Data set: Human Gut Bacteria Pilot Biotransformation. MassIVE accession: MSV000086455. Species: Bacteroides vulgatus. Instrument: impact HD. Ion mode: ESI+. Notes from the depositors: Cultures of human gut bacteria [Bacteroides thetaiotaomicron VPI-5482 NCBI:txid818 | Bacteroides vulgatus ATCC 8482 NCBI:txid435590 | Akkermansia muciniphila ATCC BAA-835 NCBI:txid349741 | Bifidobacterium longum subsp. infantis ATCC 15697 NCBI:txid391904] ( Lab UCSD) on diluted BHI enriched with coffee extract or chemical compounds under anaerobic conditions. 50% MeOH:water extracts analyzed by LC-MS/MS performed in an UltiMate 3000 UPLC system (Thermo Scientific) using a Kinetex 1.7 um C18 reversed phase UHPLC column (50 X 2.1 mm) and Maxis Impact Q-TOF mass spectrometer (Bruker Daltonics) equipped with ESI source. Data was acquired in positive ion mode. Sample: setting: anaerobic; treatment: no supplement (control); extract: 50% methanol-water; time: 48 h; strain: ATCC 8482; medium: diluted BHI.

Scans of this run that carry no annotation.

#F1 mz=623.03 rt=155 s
strong (>30%): 540.00 623.03
medium (5-30%): 331.94 351.95 393.96 413.97 415.96 455.98 475.99 477.98 541.01 558.02
weak (<5%): 289.92 457.98

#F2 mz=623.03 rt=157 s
strong (>30%): 477.98 540.00 623.03
medium (5-30%): 289.92 331.94 351.95 393.96 413.97 415.96 455.98 475.99 541.01 558.02
weak (<5%): 269.92 353.94 457.98

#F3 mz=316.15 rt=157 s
strong (>30%): 272.12
medium (5-30%): 70.01 112.04 149.02 155.08 183.09 194.97 200.12 201.09 213.06 227.09 229.13 255.09 273.12 316.17
weak (<5%): 98.93 104.01 104.99 140.04 150.03 157.07 176.96 185.06 195.05 201.12 212.08 212.98 274.96 292.97 297.15

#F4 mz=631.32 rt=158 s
strong (>30%): 631.32
medium (5-30%): 86.05 147.04 155.05 227.09 229.13 244.11 255.09 272.12 403.17 518.24 614.30 615.30
weak (<5%): 70.01 86.01 120.04 127.05 129.06 157.07 171.04 183.10 213.06 230.13 240.11 245.11 268.11 302.12 340.13 358.14 375.17 386.14 391.19 422.19 501.21 571.27 592.27

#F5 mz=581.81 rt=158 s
strong (>30%): 411.72 496.76 497.26
medium (5-30%): 70.01 86.01 143.04 143.08 155.05 171.04 171.08 183.12 211.12 240.15 268.11 344.17 353.21 381.20 410.23 412.22 412.72 438.23 497.76 498.26 555.28 556.29
weak (<5%): 86.05 127.05 129.06 268.15 278.13 337.09 354.21 440.23 440.73 442.23 538.26

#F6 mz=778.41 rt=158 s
strong (>30%): 155.05 454.22 511.25 778.41
medium (5-30%): 127.05 171.05 183.08 187.08 212.08 244.11 266.09 268.12 268.15 325.14 353.21 357.16 394.23 399.21 417.19 422.23 423.23 453.16 455.24 479.22 483.23 512.25 531.20 592.31 705.33 720.01 757.39 775.37 776.34
weak (<5%): 435.64 649.27 730.32

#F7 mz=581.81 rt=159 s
strong (>30%): 143.08 171.04 411.72 496.76 497.26 555.29
medium (5-30%): 70.01 86.01 127.05 143.04 155.05 171.08 183.12 211.12 268.11 353.21 381.20 412.22 438.23 442.23 497.76 538.26
weak (<5%): 86.05 129.06 144.08 156.05 172.05 268.15 278.13 325.18 382.20 410.23 412.72 440.23 440.73 556.29

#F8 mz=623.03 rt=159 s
strong (>30%): 477.98 540.00 623.03
medium (5-30%): 331.94 351.95 393.96 413.97 415.96 455.98 475.99 541.01 558.01
weak (<5%): 289.93 395.96 457.98 559.01

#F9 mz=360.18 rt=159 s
strong (>30%): 229.13
medium (5-30%): 70.01 104.01 116.03 120.04 181.07 183.12 213.10 217.11 230.13
weak (<5%): 104.99 121.04 132.06 163.04 201.08 218.12 229.07 245.11 274.96 292.97 312.17 360.18

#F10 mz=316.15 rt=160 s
strong (>30%): 149.02 272.12
medium (5-30%): 70.01 86.05 98.93 104.99 110.03 112.04 120.04 129.06 134.95 150.03 157.08 176.96 183.09 194.97 197.95 200.12 212.99 213.06 227.09 229.13 255.09 273.12 292.97 316.17
weak (<5%): 84.03 115.04 116.03 116.95 125.07 136.04 178.97 201.10 212.08 275.12

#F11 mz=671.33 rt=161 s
strong (>30%): 455.24
medium (5-30%): 227.08 296.11 324.14 342.15 358.18 359.19 456.25
weak (<5%): 70.01 126.01 157.06 171.04 189.06 195.09 199.04 199.08 217.05 243.11 244.11 261.13 278.09 296.14 325.14 457.25 671.33

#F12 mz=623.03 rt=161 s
strong (>30%): 477.98 540.00 623.03
medium (5-30%): 331.94 351.95 393.96 413.97 415.96 455.98 475.99 541.01 558.01
weak (<5%): 289.92 353.94 457.98

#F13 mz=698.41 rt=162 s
strong (>30%): 183.12 211.12 217.09 268.15 312.18 318.15 528.30
medium (5-30%): 70.01 129.06 143.08 199.08 218.10 269.15 294.16 313.18 319.16 365.20 381.24 383.22 464.28 482.29 483.29 510.29 529.30 530.32 698.41
weak (<5%): 86.05 127.05 169.10 171.04 171.08 212.12 215.11 284.17 314.19 511.29

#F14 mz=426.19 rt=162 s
strong (>30%): 120.04 136.04
medium (5-30%): 70.01 110.03 116.03 121.04 137.04 269.09 283.13 296.14
weak (<5%): 83.99 84.03 86.01 86.05 91.01 103.01 119.01 129.06 132.07 143.04 143.08 155.05 171.04 181.07 183.11 200.11 207.10 230.60 268.11 279.11 280.12 284.13 310.09 327.11 380.16 397.16

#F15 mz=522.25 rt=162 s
strong (>30%): 171.04 302.15
medium (5-30%): 84.00 86.01 86.05 110.03 127.05 129.06 136.04 143.04 156.05 170.03 171.08 189.06 189.09 193.07 198.06 200.06 213.10 229.13 230.06 231.07 248.07 284.14 303.16 337.09 343.15 372.15 438.20 439.20 504.23
weak (<5%): 120.04 144.05 211.12 298.09 486.22

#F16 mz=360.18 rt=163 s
strong (>30%): 120.04 213.10 229.13
medium (5-30%): 70.01 72.03 86.05 104.01 116.03 125.03 155.05 166.05 169.10 183.12 214.10 217.11 230.13 292.96
weak (<5%): 84.03 98.93 104.99 121.04 129.06 132.06 133.07 141.07 156.07 167.06 175.09 181.07 188.04 201.08 201.10 211.08 245.11 247.11 265.14

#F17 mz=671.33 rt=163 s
strong (>30%): 455.24
medium (5-30%): 70.01 129.06 171.04 195.08 199.08 213.10 227.08 229.13 243.11 296.11 324.14 342.16 358.18 456.25 457.24
weak (<5%): 72.03 84.00 102.01 116.03 143.04 157.06 159.04 187.08 199.04 200.07 217.05 229.09 267.11 314.16 316.17 329.16 343.17 481.27 540.23 671.32

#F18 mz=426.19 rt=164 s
strong (>30%): 116.03 120.04 136.04 296.13 315.66 337.67
medium (5-30%): 70.01 83.99 86.05 103.01 110.03 119.01 127.05 129.06 137.04 149.03 155.05 156.04 199.08 217.09 253.60 255.61 269.08 279.12 283.12 289.13 289.63 309.13 316.15 318.14 324.64 336.66 337.15 341.14 350.66 354.15

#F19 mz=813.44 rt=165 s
strong (>30%): 217.09 312.18 318.15 528.30 597.33
medium (5-30%): 183.12 187.04 211.12 212.12 228.15 268.15 286.12 294.16 313.18 319.15 383.18 496.27 498.25 510.29 529.30 569.33 579.31 598.33 627.38 813.43
weak (<5%): 159.04 197.10 199.08 215.11 288.10 300.14 387.17 398.20 411.25 570.33 580.32

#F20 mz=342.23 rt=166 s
strong (>30%): 110.03 229.13
medium (5-30%): 70.01 84.03 86.05 104.99 130.05 163.04 183.12 217.11 230.13
weak (<5%): 71.01 83.01 112.04 116.03 129.06 130.07 132.07 147.07 152.96 155.07 155.95 167.12 186.04 202.60 211.12 226.14 231.10 239.60 240.10 244.14 245.14 249.11 266.14 281.10 285.09

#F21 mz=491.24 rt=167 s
strong (>30%): 263.12
medium (5-30%): 70.01 72.03 86.05 102.01 110.03 116.03 120.04 136.04 166.05 181.07 201.10 209.06 212.11 213.10 214.10 229.09 264.12
weak (<5%): 129.06 149.02 156.04 202.10 211.12 226.09 229.13 230.10 233.10 235.09 251.10 251.13 265.12 295.13 336.15 374.16 374.64 434.07

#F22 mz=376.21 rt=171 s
strong (>30%): 86.05 120.04
medium (5-30%): 70.01 84.03 102.01 110.03 116.03 116.94 121.04 129.06 132.06 149.02 167.05 185.07 197.10 215.11 233.14 243.11 244.14 252.95 292.97
weak (<5%): 104.99 200.99 215.00 233.07 245.01 265.22 273.57 274.96

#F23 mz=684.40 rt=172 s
strong (>30%): 230.09 243.11 356.21
medium (5-30%): 86.05 213.06 215.11 231.09 244.12 329.17 357.21 455.28
weak (<5%): 70.01 86.01 110.03 127.05 133.02 185.14 199.12 213.13 232.09 245.10 245.12 302.15 328.21 399.22 427.28 456.28 622.03 684.40

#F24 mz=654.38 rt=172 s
strong (>30%): 427.25
medium (5-30%): 183.12 200.11 211.12 228.11 308.18 330.19 331.19 337.09 338.10 428.25
weak (<5%): 70.01 86.05 126.01 155.08 167.08 195.08 213.09 233.13 312.18 325.17 326.19 429.25 430.26 455.25 599.27 617.28

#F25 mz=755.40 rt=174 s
strong (>30%): 212.08 229.13 440.24
medium (5-30%): 86.05 184.08 213.08 230.13 309.13 316.14 343.18 413.19 423.22 441.25 527.24 553.33 755.40
weak (<5%): 70.01 115.04 167.05 183.12 195.05 203.04 226.09 264.11 317.14 325.17 326.16 354.15 442.25 472.23 482.22 510.22 528.25 738.37

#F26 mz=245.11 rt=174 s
strong (>30%): 120.04 154.04
medium (5-30%): 70.01 98.01 103.01 121.04 153.03 155.04 172.08 200.99 217.11 245.11
weak (<5%): 98.93 102.92 111.98 131.01 137.03 148.04 153.86 156.99 167.95 168.88 182.98 185.97 186.90

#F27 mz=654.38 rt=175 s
strong (>30%): 427.25
medium (5-30%): 183.12 195.08 200.11 211.12 213.10 228.11 308.18 325.17 330.19 337.09 338.09 428.25 429.25
weak (<5%): 70.01 86.05 116.03 120.04 129.06 136.04 155.05 155.08 171.04 197.10 212.12 215.11 229.13 233.12 307.16 326.19 331.20 332.12 342.19 359.13 534.22

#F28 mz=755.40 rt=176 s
strong (>30%): 212.08 229.13 440.24
medium (5-30%): 86.05 167.05 184.08 213.08 230.13 244.11 316.13 343.19 413.20 423.21 441.24 527.24 755.40
weak (<5%): 70.01 195.05 201.10 203.04 214.09 226.09 288.14 292.12 309.13 325.17 326.16 354.15 355.15 397.12 414.20 442.25 472.24 482.22 510.22 553.33

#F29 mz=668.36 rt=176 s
strong (>30%): 212.08 229.13 440.24
medium (5-30%): 167.05 184.08 201.10 213.08 230.13 309.13 326.16 343.18 423.21 441.24
weak (<5%): 70.01 115.04 195.05 229.10 231.14 264.11 267.11 377.21 622.02

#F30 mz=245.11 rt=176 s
strong (>30%): 120.04 154.04
medium (5-30%): 70.01 98.01 98.93 100.97 101.90 102.92 103.01 111.98 116.94 124.05 126.04 134.96 136.99 137.03 153.86 155.04 156.99 160.00 167.95 168.88 171.87 172.08 185.96 186.90 186.97 200.99 217.11 245.10
